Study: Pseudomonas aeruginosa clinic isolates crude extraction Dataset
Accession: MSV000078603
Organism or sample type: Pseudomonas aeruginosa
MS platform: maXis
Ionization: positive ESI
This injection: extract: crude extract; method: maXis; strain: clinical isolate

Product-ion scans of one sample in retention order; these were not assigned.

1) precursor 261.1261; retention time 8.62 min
65.914 (0.11)
130.059 (0.17)
130.888 (0.09)
131.000 (0.22)
144.078 (0.11)
147.070 (0.20)
149.007 (0.12)
159.067 (0.09)
165.020 (0.11)
166.988 (0.10)
168.074 (0.12)
174.052 (0.11)
174.123 (0.10)
175.059 (1.00)
176.062 (0.17)
185.037 (0.10)
186.084 (0.18)
188.067 (0.24)
189.077 (0.15)
214.118 (0.11)
235.943 (0.10)
247.139 (0.11)

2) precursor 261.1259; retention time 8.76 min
76.890 (0.09)
123.987 (0.09)
130.062 (0.09)
143.070 (0.08)
146.060 (0.10)
152.899 (0.10)
156.810 (0.08)
159.061 (0.16)
160.072 (0.09)
162.059 (0.13)
164.933 (0.10)
166.154 (0.09)
170.128 (0.09)
173.080 (0.10)
174.047 (0.09)
175.059 (1.00)
176.063 (0.09)
188.068 (0.17)
189.072 (0.17)
190.090 (0.08)
195.915 (0.12)
200.936 (0.09)

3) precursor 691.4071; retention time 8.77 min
131.000 (0.06)
184.053 (0.05)
216.063 (0.05)
220.935 (0.08)
227.118 (0.05)
288.918 (0.04)
305.153 (0.05)
311.254 (0.04)
336.178 (0.05)
372.891 (0.05)
390.234 (0.05)
421.974 (0.04)
506.363 (0.05)
549.474 (0.05)
550.479 (0.05)
602.801 (0.05)
607.376 (0.05)
631.418 (0.05)
646.471 (0.05)
689.410 (0.06)
689.491 (0.08)
691.408 (1.00)

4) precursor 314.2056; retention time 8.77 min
130.995 (0.17)
132.047 (0.14)
146.060 (0.23)
148.037 (0.14)
159.065 (0.14)
172.066 (0.14)
173.085 (0.17)
174.053 (0.44)
175.060 (1.00)
176.066 (0.27)
177.070 (0.14)
188.066 (0.25)
194.903 (0.19)
214.776 (0.15)
269.127 (0.14)
289.156 (0.15)
293.141 (0.16)
300.112 (0.15)
300.146 (0.15)
308.861 (0.14)
312.177 (0.14)
314.204 (0.79)

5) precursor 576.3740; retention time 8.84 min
117.087 (0.10)
120.993 (0.08)
133.091 (0.10)
172.031 (0.08)
188.099 (0.09)
210.106 (0.08)
232.128 (0.08)
254.149 (0.11)
284.199 (0.08)
286.181 (0.08)
288.198 (0.10)
292.164 (0.10)
370.863 (0.09)
410.692 (0.08)
460.850 (0.10)
500.534 (0.10)
512.716 (0.09)
514.799 (0.10)
545.354 (0.08)
559.359 (0.08)
574.410 (0.14)
576.380 (1.00)

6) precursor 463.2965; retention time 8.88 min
141.055 (0.11)
157.052 (0.16)
160.035 (0.10)
237.112 (0.11)
248.091 (0.12)
248.806 (0.12)
253.075 (0.10)
258.240 (0.16)
280.060 (0.10)
286.164 (0.13)
286.278 (0.15)
295.119 (0.10)
299.193 (0.11)
339.213 (0.14)
351.172 (0.40)
352.181 (0.12)
353.183 (0.29)
398.966 (0.11)
416.724 (0.11)
431.271 (0.14)
438.084 (0.14)
463.294 (1.00)

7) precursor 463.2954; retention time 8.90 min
117.945 (0.06)
120.010 (0.07)
137.053 (0.07)
141.048 (0.06)
157.044 (0.06)
230.141 (0.06)
244.081 (0.07)
251.082 (0.06)
269.020 (0.06)
277.223 (0.06)
319.708 (0.07)
323.120 (0.06)
331.211 (0.06)
350.135 (0.07)
351.172 (0.15)
352.172 (0.08)
354.211 (0.06)
359.848 (0.07)
382.707 (0.07)
405.316 (0.06)
428.730 (0.06)
463.296 (1.00)

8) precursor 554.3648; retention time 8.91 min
186.232 (0.16)
202.122 (0.16)
215.941 (0.17)
216.921 (0.17)
239.051 (0.32)
241.065 (0.32)
265.799 (0.20)
295.111 (0.26)
297.128 (0.34)
300.891 (0.18)
394.797 (0.18)
399.960 (0.16)
425.272 (0.18)
446.791 (0.19)
465.799 (0.18)
467.217 (0.20)
532.857 (0.17)
551.346 (0.46)
551.853 (0.16)
552.347 (0.43)
552.413 (0.37)
554.363 (1.00)

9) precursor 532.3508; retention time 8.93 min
139.105 (0.17)
157.097 (0.19)
166.085 (0.19)
188.099 (0.19)
209.080 (0.21)
272.939 (0.17)
276.152 (0.17)
300.188 (0.18)
328.185 (0.15)
351.181 (0.18)
366.866 (0.15)
385.201 (0.17)
385.670 (0.16)
418.183 (0.20)
451.161 (0.16)
463.297 (0.42)
474.758 (0.15)
493.126 (0.18)
511.385 (0.25)
512.378 (0.16)
529.343 (0.19)
532.348 (1.00)

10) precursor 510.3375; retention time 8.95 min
147.061 (0.09)
177.112 (0.10)
188.096 (0.13)
238.179 (0.07)
239.126 (0.08)
279.115 (0.07)
285.275 (0.10)
286.179 (0.13)
304.362 (0.11)
313.187 (0.07)
323.220 (0.08)
341.225 (0.10)
345.771 (0.08)
346.271 (0.13)
428.512 (0.07)
446.866 (0.08)
459.066 (0.07)
466.366 (0.07)
507.345 (0.10)
508.326 (0.12)
508.362 (0.07)
510.338 (1.00)

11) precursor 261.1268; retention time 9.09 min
118.062 (0.09)
125.988 (0.09)
131.000 (0.09)
138.049 (0.09)
138.944 (0.11)
144.043 (0.09)
146.054 (0.10)
147.063 (0.18)
159.065 (0.09)
161.046 (0.12)
175.059 (1.00)
176.061 (0.21)
187.052 (0.16)
188.064 (0.15)
189.078 (0.09)
196.007 (0.11)
202.081 (0.10)
214.112 (0.09)
234.090 (0.11)
245.118 (0.12)
248.122 (0.09)
261.126 (0.17)

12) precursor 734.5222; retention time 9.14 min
226.948 (0.09)
238.118 (0.10)
307.287 (0.17)
342.109 (0.10)
364.360 (0.10)
366.188 (0.12)
400.310 (0.10)
462.281 (0.10)
477.305 (0.12)
478.329 (0.10)
509.412 (0.15)
510.417 (0.12)
545.401 (0.10)
575.493 (1.00)
576.496 (0.43)
577.244 (0.11)
591.485 (0.14)
672.459 (0.12)
730.662 (0.10)
731.457 (0.17)
732.454 (0.42)
734.533 (0.17)

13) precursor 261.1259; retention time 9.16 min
49.942 (0.10)
78.972 (0.11)
116.110 (0.12)
130.059 (0.11)
146.057 (0.11)
147.066 (0.20)
158.053 (0.11)
159.067 (0.13)
162.051 (0.20)
168.051 (0.12)
171.957 (0.10)
173.075 (0.12)
175.059 (1.00)
176.065 (0.21)
188.065 (0.20)
189.070 (0.29)
189.090 (0.11)
202.085 (0.15)
205.136 (0.12)
233.108 (0.12)
238.093 (0.13)
246.118 (0.10)

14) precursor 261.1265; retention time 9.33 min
82.970 (0.13)
99.998 (0.13)
123.078 (0.11)
135.889 (0.11)
146.057 (0.23)
147.063 (0.11)
155.200 (0.11)
159.042 (0.13)
159.068 (0.12)
164.902 (0.11)
175.058 (1.00)
176.064 (0.29)
184.067 (0.13)
186.098 (0.13)
188.066 (0.15)
189.076 (0.20)
206.943 (0.12)
207.086 (0.15)
220.980 (0.11)
222.122 (0.11)
230.099 (0.12)
261.123 (0.19)

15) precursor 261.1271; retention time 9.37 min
69.003 (0.08)
104.046 (0.07)
147.065 (0.17)
150.128 (0.08)
152.121 (0.07)
159.057 (0.15)
160.072 (0.09)
162.051 (0.08)
175.059 (1.00)
176.065 (0.16)
177.078 (0.08)
186.048 (0.09)
186.085 (0.09)
188.066 (0.23)
189.071 (0.14)
194.850 (0.08)
202.082 (0.14)
219.952 (0.07)
221.127 (0.08)
233.114 (0.07)
247.135 (0.09)
248.122 (0.07)

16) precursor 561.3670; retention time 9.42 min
173.078 (0.14)
208.132 (0.15)
227.130 (0.15)
237.111 (0.64)
241.917 (0.16)
243.076 (0.19)
288.924 (0.35)
308.903 (0.28)
319.142 (0.15)
326.857 (0.16)
329.227 (0.20)
331.175 (0.16)
380.853 (0.17)
400.851 (0.15)
416.878 (0.15)
490.501 (0.15)
491.320 (0.23)
491.365 (0.18)
521.359 (0.16)
526.303 (0.21)
559.373 (0.24)
561.370 (1.00)

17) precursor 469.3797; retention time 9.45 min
103.954 (0.08)
126.162 (0.06)
190.030 (0.08)
190.085 (0.08)
228.223 (0.08)
275.155 (0.08)
278.899 (0.07)
293.362 (0.07)
298.127 (0.07)
304.202 (0.07)
324.158 (0.06)
346.789 (0.06)
376.958 (0.08)
394.339 (0.06)
402.777 (0.07)
403.764 (0.08)
409.713 (0.06)
425.799 (0.07)
451.491 (0.06)
466.164 (0.06)
467.806 (0.08)
469.377 (1.00)

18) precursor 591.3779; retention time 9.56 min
84.119 (0.06)
173.074 (0.25)
177.091 (0.06)
206.069 (0.06)
211.049 (0.09)
213.075 (0.15)
229.065 (0.07)
267.115 (0.09)
269.133 (0.07)
285.127 (0.07)
286.175 (0.09)
314.199 (0.07)
443.019 (0.06)
479.262 (0.13)
480.262 (0.11)
481.271 (0.11)
482.281 (0.09)
531.351 (0.08)
532.360 (0.07)
535.315 (0.07)
589.432 (0.09)
591.378 (1.00)

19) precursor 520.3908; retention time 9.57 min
132.045 (0.05)
149.092 (0.11)
149.194 (0.04)
163.104 (0.04)
184.891 (0.05)
190.116 (0.07)
191.106 (0.16)
192.108 (0.06)
209.115 (0.05)
232.130 (0.13)
250.139 (1.00)
251.142 (0.06)
278.132 (0.16)
296.142 (0.19)
297.138 (0.07)
349.116 (0.05)
363.282 (0.05)
373.329 (0.04)
408.273 (0.12)
408.819 (0.05)
409.284 (0.05)
520.387 (0.14)

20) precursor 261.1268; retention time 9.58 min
98.940 (0.10)
99.851 (0.10)
146.054 (0.19)
147.064 (0.19)
159.067 (0.10)
162.117 (0.10)
173.088 (0.11)
175.058 (1.00)
177.187 (0.11)
185.089 (0.12)
186.088 (0.10)
187.053 (0.11)
188.067 (0.16)
193.138 (0.11)
206.092 (0.10)
228.993 (0.10)
230.111 (0.13)
247.114 (0.12)
247.136 (0.10)
249.122 (0.10)
250.865 (0.10)
261.125 (0.28)

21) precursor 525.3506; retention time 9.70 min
116.973 (0.06)
184.887 (0.06)
235.160 (0.14)
249.273 (0.07)
249.996 (0.07)
252.870 (0.07)
262.712 (0.06)
263.191 (0.06)
263.709 (0.06)
270.179 (0.08)
284.138 (0.08)
285.145 (1.00)
286.152 (0.22)
313.174 (0.86)
314.179 (0.16)
315.041 (0.06)
315.178 (0.07)
465.220 (0.06)
500.023 (0.06)
506.394 (0.06)
512.203 (0.06)
525.347 (0.39)

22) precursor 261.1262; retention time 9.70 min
71.945 (0.11)
80.063 (0.11)
101.916 (0.09)
108.002 (0.10)
118.064 (0.11)
126.066 (0.09)
147.072 (0.10)
161.048 (0.09)
175.060 (1.00)
176.067 (0.11)
180.795 (0.10)
180.963 (0.08)
181.070 (0.10)
187.056 (0.09)
188.068 (0.15)
189.071 (0.08)
202.079 (0.09)
231.150 (0.09)
233.132 (0.11)
247.116 (0.11)
249.795 (0.11)
261.126 (0.34)

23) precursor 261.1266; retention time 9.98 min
106.064 (0.15)
107.099 (0.10)
109.061 (0.12)
124.932 (0.17)
125.070 (0.13)
130.066 (0.11)
146.054 (0.10)
147.063 (0.22)
147.090 (0.11)
162.057 (0.10)
175.059 (1.00)
176.063 (0.21)
184.070 (0.11)
187.135 (0.11)
188.065 (0.12)
190.077 (0.11)
198.109 (0.10)
202.082 (0.20)
204.211 (0.10)
247.128 (0.12)
248.088 (0.13)
261.128 (0.31)

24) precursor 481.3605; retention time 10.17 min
140.958 (0.10)
162.936 (0.08)
176.068 (0.09)
179.066 (0.11)
184.888 (0.12)
193.116 (0.11)
208.770 (0.09)
213.106 (0.09)
243.935 (0.08)
263.193 (0.59)
264.197 (0.12)
266.205 (0.10)
275.152 (0.09)
281.206 (0.08)
286.174 (0.09)
302.840 (0.09)
313.177 (0.18)
314.183 (0.27)
447.413 (0.09)
479.189 (0.09)
479.321 (0.18)
481.358 (1.00)

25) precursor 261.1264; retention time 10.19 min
106.064 (0.16)
130.059 (0.15)
132.079 (0.16)
147.064 (0.17)
149.077 (0.12)
162.052 (0.15)
171.063 (0.12)
172.071 (0.19)
175.060 (1.00)
176.066 (0.30)
177.070 (0.14)
187.058 (0.13)
187.971 (0.13)
188.063 (0.30)
189.074 (0.15)
197.916 (0.12)
231.044 (0.14)
245.108 (0.13)
245.130 (0.13)
246.110 (0.14)
248.121 (0.14)
261.128 (0.17)

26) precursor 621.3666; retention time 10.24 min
92.875 (0.03)
236.191 (0.03)
263.189 (0.08)
265.200 (0.04)
278.185 (0.03)
312.172 (0.03)
313.095 (0.03)
313.130 (0.05)
313.175 (1.00)
314.179 (0.20)
315.177 (0.12)
316.198 (0.03)
372.903 (0.03)
410.708 (0.03)
501.723 (0.03)
553.382 (0.78)
553.888 (0.03)
554.385 (0.34)
555.391 (0.06)
555.518 (0.03)
556.380 (0.04)
619.372 (0.06)

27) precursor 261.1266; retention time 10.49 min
102.985 (0.11)
122.908 (0.12)
146.056 (0.23)
147.062 (0.39)
159.066 (0.23)
162.050 (0.13)
169.105 (0.12)
172.108 (0.14)
175.061 (1.00)
176.066 (0.23)
186.056 (0.12)
186.083 (0.10)
188.067 (0.23)
202.122 (0.12)
230.769 (0.13)
231.752 (0.11)
234.089 (0.11)
245.118 (0.21)
246.096 (0.13)
248.129 (0.11)
249.142 (0.13)
261.127 (0.30)

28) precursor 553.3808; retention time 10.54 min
123.883 (0.04)
185.996 (0.04)
197.972 (0.03)
213.112 (0.03)
217.076 (0.04)
226.949 (0.07)
245.878 (0.04)
255.114 (0.03)
258.144 (0.03)
263.192 (0.06)
281.209 (0.04)
286.164 (0.04)
302.096 (0.03)
312.163 (0.03)
313.174 (1.00)
314.175 (0.23)
315.181 (0.06)
435.262 (0.03)
474.182 (0.03)
486.369 (0.03)
551.349 (0.05)
553.376 (0.26)

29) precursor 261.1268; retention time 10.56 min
78.054 (0.11)
89.952 (0.10)
107.070 (0.11)
124.841 (0.14)
144.131 (0.12)
146.057 (0.22)
147.061 (0.11)
159.055 (0.11)
162.053 (0.11)
171.910 (0.11)
172.066 (0.12)
175.059 (1.00)
176.064 (0.11)
188.065 (0.18)
218.985 (0.11)
231.099 (0.11)
233.080 (0.15)
245.114 (0.11)
248.125 (0.17)
258.115 (0.11)
259.148 (0.11)
261.127 (0.19)

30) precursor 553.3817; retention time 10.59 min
107.967 (0.05)
131.068 (0.05)
185.040 (0.04)
205.088 (0.05)
214.759 (0.06)
234.854 (0.05)
251.095 (0.05)
256.278 (0.05)
263.193 (0.07)
263.861 (0.04)
264.012 (0.05)
281.052 (0.05)
287.178 (0.04)
294.191 (0.05)
312.161 (0.09)
313.174 (1.00)
314.178 (0.19)
315.172 (0.13)
442.228 (0.04)
530.353 (0.04)
550.796 (0.05)
553.378 (0.37)

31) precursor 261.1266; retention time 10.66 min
104.048 (0.18)
130.068 (0.13)
146.058 (0.23)
148.170 (0.11)
158.058 (0.10)
159.065 (0.13)
162.051 (0.12)
174.048 (0.10)
175.059 (1.00)
176.064 (0.17)
188.066 (0.17)
190.066 (0.09)
191.087 (0.09)
203.079 (0.10)
217.179 (0.09)
232.116 (0.11)
235.104 (0.09)
246.103 (0.15)
248.134 (0.09)
254.853 (0.10)
258.147 (0.10)
261.127 (0.19)

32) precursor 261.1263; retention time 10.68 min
57.983 (0.17)
81.046 (0.14)
88.011 (0.23)
118.062 (0.17)
130.061 (0.15)
134.061 (0.17)
146.054 (0.19)
147.064 (0.15)
158.091 (0.16)
163.056 (0.14)
175.061 (1.00)
176.060 (0.27)
178.128 (0.14)
188.062 (0.19)
188.184 (0.14)
188.812 (0.14)
189.072 (0.14)
191.010 (0.19)
231.065 (0.15)
235.879 (0.17)
248.126 (0.24)
261.126 (0.22)

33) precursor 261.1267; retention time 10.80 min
63.924 (0.10)
114.110 (0.11)
133.048 (0.14)
146.057 (0.11)
147.065 (0.32)
159.066 (0.13)
175.061 (1.00)
176.060 (0.19)
176.148 (0.12)
177.075 (0.13)
185.089 (0.14)
188.070 (0.16)
188.137 (0.10)
192.175 (0.10)
200.108 (0.16)
207.098 (0.10)
232.097 (0.11)
245.116 (0.13)
247.128 (0.11)
248.128 (0.27)
259.168 (0.10)
261.124 (0.36)

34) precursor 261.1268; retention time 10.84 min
47.993 (0.13)
48.986 (0.14)
90.111 (0.13)
119.069 (0.14)
138.176 (0.12)
146.054 (0.11)
147.069 (0.25)
157.057 (0.11)
175.060 (1.00)
176.061 (0.22)
188.068 (0.13)
189.077 (0.11)
190.194 (0.14)
205.088 (0.14)
208.917 (0.14)
232.164 (0.11)
244.063 (0.11)
248.116 (0.11)
249.132 (0.14)
254.955 (0.11)
259.126 (0.11)
261.127 (0.23)

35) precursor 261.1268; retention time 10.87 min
65.039 (0.09)
73.041 (0.10)
93.006 (0.14)
111.073 (0.10)
121.920 (0.09)
123.109 (0.07)
133.048 (0.13)
146.058 (0.14)
147.063 (0.25)
148.073 (0.11)
159.066 (0.09)
175.059 (1.00)
176.064 (0.27)
188.066 (0.12)
189.077 (0.10)
202.079 (0.10)
215.132 (0.09)
235.892 (0.09)
247.127 (0.10)
249.003 (0.09)
259.206 (0.09)
261.128 (0.48)

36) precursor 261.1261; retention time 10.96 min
90.885 (0.10)
105.032 (0.10)
134.064 (0.08)
135.866 (0.09)
143.820 (0.11)
147.065 (0.10)
157.978 (0.12)
159.066 (0.10)
172.074 (0.09)
175.059 (1.00)
176.065 (0.15)
186.053 (0.09)
188.065 (0.08)
189.075 (0.10)
202.088 (0.15)
216.137 (0.09)
217.103 (0.09)
234.120 (0.09)
245.111 (0.09)
246.124 (0.08)
248.125 (0.08)
261.124 (0.22)

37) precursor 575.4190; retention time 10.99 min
244.971 (0.04)
270.922 (0.06)
351.168 (0.04)
365.154 (0.04)
365.222 (0.06)
371.146 (0.04)
372.159 (0.04)
373.145 (0.05)
415.803 (0.05)
461.225 (0.05)
463.295 (0.23)
464.302 (0.14)
465.325 (0.10)
466.314 (0.05)
474.333 (0.06)
496.098 (0.05)
530.280 (0.05)
531.481 (0.04)
566.107 (0.04)
568.632 (0.04)
573.342 (0.06)
575.415 (1.00)

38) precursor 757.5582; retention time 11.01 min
171.061 (0.04)
216.921 (0.05)
226.945 (0.07)
229.137 (0.05)
253.068 (0.05)
275.155 (0.05)
281.166 (0.06)
281.943 (0.05)
292.103 (0.04)
307.085 (0.05)
320.152 (0.05)
355.067 (0.06)
535.353 (0.04)
604.360 (0.06)
627.695 (0.04)
644.418 (0.05)
645.418 (0.08)
646.445 (0.08)
661.430 (0.05)
703.130 (0.05)
753.516 (0.07)
757.560 (1.00)

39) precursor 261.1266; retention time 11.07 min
64.901 (0.18)
74.070 (0.13)
106.936 (0.17)
146.060 (0.12)
147.065 (0.36)
161.108 (0.13)
162.052 (0.12)
164.101 (0.12)
168.072 (0.12)
172.078 (0.15)
175.060 (1.00)
176.063 (0.13)
188.068 (0.38)
189.082 (0.12)
218.030 (0.12)
219.095 (0.12)
230.023 (0.14)
245.114 (0.13)
247.136 (0.12)
248.123 (0.23)
258.118 (0.14)
261.128 (0.34)

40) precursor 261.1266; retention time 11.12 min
50.952 (0.10)
57.989 (0.15)
128.073 (0.12)
130.061 (0.12)
133.048 (0.14)
134.059 (0.11)
147.058 (0.18)
148.110 (0.17)
155.002 (0.12)
174.123 (0.10)
175.059 (1.00)
176.062 (0.35)
176.084 (0.13)
178.157 (0.12)
188.068 (0.13)
190.090 (0.12)
213.112 (0.13)
232.101 (0.11)
233.102 (0.13)
239.279 (0.10)
249.138 (0.11)
261.125 (0.30)

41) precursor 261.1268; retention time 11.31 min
104.058 (0.10)
112.004 (0.07)
121.100 (0.10)
124.856 (0.07)
139.047 (0.10)
144.045 (0.07)
146.059 (0.06)
160.065 (0.09)
175.059 (1.00)
176.067 (0.16)
177.065 (0.09)
186.091 (0.10)
188.064 (0.09)
189.072 (0.09)
215.941 (0.10)
220.096 (0.08)
234.217 (0.08)
242.763 (0.12)
245.120 (0.08)
246.118 (0.07)
247.115 (0.08)
259.216 (0.08)

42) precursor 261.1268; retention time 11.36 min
134.052 (0.15)
145.997 (0.15)
146.051 (0.14)
147.066 (0.19)
148.066 (0.14)
154.849 (0.09)
159.060 (0.15)
175.061 (1.00)
176.066 (0.26)
187.944 (0.11)
188.066 (0.33)
188.148 (0.14)
189.073 (0.19)
220.064 (0.18)
231.088 (0.20)
243.153 (0.17)
245.117 (0.10)
246.116 (0.16)
248.136 (0.31)
256.173 (0.19)
259.123 (0.11)
261.126 (0.42)

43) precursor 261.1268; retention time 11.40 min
65.896 (0.11)
81.939 (0.12)
124.934 (0.12)
130.970 (0.12)
146.056 (0.13)
159.070 (0.16)
168.795 (0.10)
171.095 (0.14)
174.967 (0.13)
175.059 (1.00)
176.066 (0.12)
177.070 (0.15)
187.048 (0.11)
188.068 (0.19)
189.072 (0.12)
190.076 (0.12)
204.098 (0.17)
213.105 (0.12)
230.084 (0.13)
232.113 (0.13)
245.114 (0.15)
261.126 (0.47)

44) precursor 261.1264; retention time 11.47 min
80.952 (0.14)
103.014 (0.17)
147.064 (0.14)
159.065 (0.14)
170.094 (0.18)
175.059 (1.00)
176.065 (0.24)
177.073 (0.15)
186.086 (0.15)
187.050 (0.18)
188.068 (0.22)
189.062 (0.16)
222.125 (0.15)
230.180 (0.14)
232.113 (0.17)
234.102 (0.16)
241.809 (0.16)
242.146 (0.13)
244.109 (0.16)
247.118 (0.19)
259.139 (0.16)
261.127 (0.62)

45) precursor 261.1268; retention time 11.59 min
47.900 (0.13)
75.932 (0.15)
107.146 (0.14)
110.899 (0.13)
125.017 (0.13)
129.011 (0.10)
147.069 (0.13)
159.057 (0.12)
159.085 (0.10)
174.108 (0.12)
175.059 (1.00)
175.125 (0.16)
176.065 (0.21)
188.070 (0.16)
222.116 (0.13)
231.114 (0.11)
234.113 (0.15)
245.111 (0.13)
246.122 (0.23)
248.094 (0.12)
248.130 (0.30)
261.127 (0.52)

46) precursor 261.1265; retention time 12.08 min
58.001 (0.15)
69.917 (0.15)
93.044 (0.15)
100.059 (0.13)
130.066 (0.18)
131.066 (0.15)
146.059 (0.19)
160.075 (0.18)
175.058 (1.00)
176.821 (0.15)
177.070 (0.16)
189.073 (0.16)
204.081 (0.18)
204.106 (0.14)
218.091 (0.15)
219.124 (0.17)
222.111 (0.14)
233.104 (0.16)
245.118 (0.16)
248.132 (0.14)
249.124 (0.22)
259.209 (0.15)

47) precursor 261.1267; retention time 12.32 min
120.078 (0.13)
130.093 (0.15)
133.048 (0.15)
135.058 (0.16)
146.057 (0.13)
147.068 (0.12)
159.064 (0.13)
159.959 (0.12)
175.060 (1.00)
176.065 (0.19)
188.066 (0.18)
188.106 (0.19)
190.090 (0.12)
209.135 (0.19)
228.978 (0.11)
230.132 (0.12)
244.094 (0.16)
244.806 (0.12)
245.121 (0.12)
246.122 (0.16)
248.124 (0.26)
258.125 (0.15)

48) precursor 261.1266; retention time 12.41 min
114.087 (0.12)
133.043 (0.11)
144.080 (0.16)
147.067 (0.11)
147.085 (0.11)
159.090 (0.16)
162.021 (0.14)
162.049 (0.13)
168.193 (0.14)
173.083 (0.16)
174.050 (0.17)
175.060 (1.00)
176.061 (0.11)
177.189 (0.13)
189.072 (0.11)
198.788 (0.11)
202.085 (0.12)
234.118 (0.11)
242.152 (0.12)
246.118 (0.15)
248.139 (0.13)
261.125 (0.31)

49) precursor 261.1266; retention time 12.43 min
108.085 (0.15)
133.094 (0.15)
146.856 (0.25)
147.064 (0.24)
158.056 (0.14)
173.106 (0.16)
175.059 (1.00)
176.066 (0.14)
177.073 (0.13)
188.069 (0.30)
200.097 (0.16)
208.104 (0.13)
221.110 (0.18)
233.105 (0.14)
234.110 (0.25)
235.113 (0.15)
245.108 (0.14)
245.133 (0.18)
246.106 (0.13)
248.124 (0.17)
249.120 (0.12)
261.125 (0.23)

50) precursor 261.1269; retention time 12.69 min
102.884 (0.20)
131.073 (0.19)
135.093 (0.25)
147.063 (0.24)
162.057 (0.20)
175.058 (0.71)
175.088 (0.21)
176.059 (0.35)
177.067 (0.23)
188.071 (0.48)
190.079 (0.20)
204.092 (0.22)
215.795 (0.24)
230.114 (0.26)
232.110 (0.23)
234.138 (0.20)
244.181 (0.20)
245.105 (0.21)
246.110 (0.28)
247.119 (0.41)
248.124 (0.33)
261.127 (1.00)

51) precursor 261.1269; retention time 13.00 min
54.024 (0.12)
55.920 (0.19)
70.891 (0.15)
87.942 (0.11)
103.008 (0.17)
129.052 (0.15)
136.147 (0.11)
142.820 (0.14)
147.068 (0.16)
157.049 (0.15)
158.059 (0.17)
161.129 (0.12)
175.059 (1.00)
176.068 (0.14)
188.068 (0.22)
189.071 (0.08)
233.115 (0.15)
244.085 (0.09)
247.127 (0.15)
248.136 (0.11)
249.132 (0.18)
250.928 (0.19)

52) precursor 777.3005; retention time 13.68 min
224.968 (0.09)
269.980 (0.08)
270.251 (0.08)
345.004 (0.08)
369.031 (0.09)
405.003 (0.20)
406.010 (0.13)
406.997 (0.14)
421.035 (1.00)
422.032 (0.38)
423.032 (0.20)
424.037 (0.18)
439.047 (0.22)
440.037 (0.17)
463.078 (0.44)
464.078 (0.11)
465.081 (0.11)
506.148 (0.08)
515.072 (0.16)
516.090 (0.10)
609.677 (0.10)
655.897 (0.09)

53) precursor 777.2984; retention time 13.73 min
152.067 (0.08)
171.045 (0.08)
330.766 (0.10)
339.212 (0.11)
340.214 (0.15)
405.003 (0.30)
411.092 (0.11)
421.035 (1.00)
422.038 (0.50)
423.038 (0.26)
424.027 (0.11)
440.053 (0.11)
463.082 (0.51)
464.084 (0.18)
465.080 (0.23)
466.071 (0.12)
505.134 (0.12)
515.080 (0.13)
516.083 (0.17)
580.729 (0.09)
624.371 (0.09)
629.670 (0.10)

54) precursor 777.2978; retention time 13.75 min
153.068 (0.12)
167.081 (0.09)
345.012 (0.11)
388.155 (0.08)
404.999 (0.09)
406.001 (0.09)
421.035 (1.00)
422.035 (0.38)
423.031 (0.18)
439.043 (0.18)
440.041 (0.09)
440.406 (0.08)
447.044 (0.10)
460.811 (0.08)
463.080 (0.37)
464.086 (0.19)
465.080 (0.21)
484.432 (0.09)
495.147 (0.10)
515.069 (0.19)
516.075 (0.17)
558.743 (0.08)

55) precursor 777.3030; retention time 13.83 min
154.071 (0.08)
295.109 (0.07)
321.203 (0.11)
339.212 (0.10)
387.065 (0.10)
405.003 (0.22)
406.003 (0.14)
421.033 (1.00)
422.035 (0.46)
423.033 (0.29)
424.016 (0.09)
439.051 (0.21)
440.041 (0.08)
463.080 (0.44)
464.087 (0.15)
465.075 (0.23)
497.187 (0.09)
515.084 (0.15)
536.072 (0.08)
565.776 (0.08)
660.868 (0.07)
688.956 (0.08)

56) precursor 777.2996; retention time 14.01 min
333.801 (0.10)
349.019 (0.10)
404.998 (0.21)
406.003 (0.11)
411.825 (0.11)
421.030 (1.00)
422.037 (0.32)
422.101 (0.09)
423.030 (0.45)
439.044 (0.30)
441.041 (0.16)
447.060 (0.11)
463.078 (0.57)
464.084 (0.23)
465.079 (0.31)
490.805 (0.09)
493.323 (0.10)
495.173 (0.13)
515.083 (0.20)
572.656 (0.11)
681.157 (0.10)
757.091 (0.10)
